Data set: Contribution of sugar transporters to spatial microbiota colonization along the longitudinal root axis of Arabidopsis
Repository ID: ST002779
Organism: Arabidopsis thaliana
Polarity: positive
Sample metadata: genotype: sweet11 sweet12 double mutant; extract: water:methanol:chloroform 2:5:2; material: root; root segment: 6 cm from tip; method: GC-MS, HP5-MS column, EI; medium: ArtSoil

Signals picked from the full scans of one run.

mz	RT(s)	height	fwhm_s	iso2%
101.0	496	6.0e3	2	-
88.1	496	2.7e3	2	-
89.0	496	2.6e3	3	-
61.0	496	2.0e3	2	-
145.0	496	2.0e3	2	-
235.0	496	1.3e3	1	-
100.0	496	4.6e3	4	-
191.0	496	3.9e3	2	-
115.0	496	2.9e3	2	-
90.0	496	1.4e3	2	-
66.9	496	1.4e3	6	-
205.0	497	2.0e3	2	-
95.0	497	1.9e3	1	-
98.0	499	2.2e3	2	-
231.1	499	1.7e3	2	20
194.0	499	4.8e3	1	-
193.0	499	1.4e3	2	-
110.0	499	7.8e3	2	-
228.0	499	2.7e3	1	-
336.0	500	4.4e3	1	-
241.0	500	2.1e3	1	-
242.0	500	1.9e3	1	-
117.0	501	3.7e3	2	-
144.1	502	1.8e3	2	-
217.0	502	3.2e3	2	9
209.0	505	1.6e3	2	-
190.1	505	6.6e3	2	-
65.0	505	1.5e3	2	-
119.0	506	1.6e3	4	-
113.0	506	2.2e3	2	-
116.0	506	9.6e3	2	-
100.0	506	4.1e3	2	-
115.0	506	2.6e3	3	-
158.0	506	2.0e3	2	-
114.0	506	1.6e3	2	-
219.0	507	1.5e3	1	-
146.1	507	2.5e3	2	-
144.0	507	2.4e3	2	-
159.0	507	1.3e3	3	-
71.0	507	3.3e3	2	-
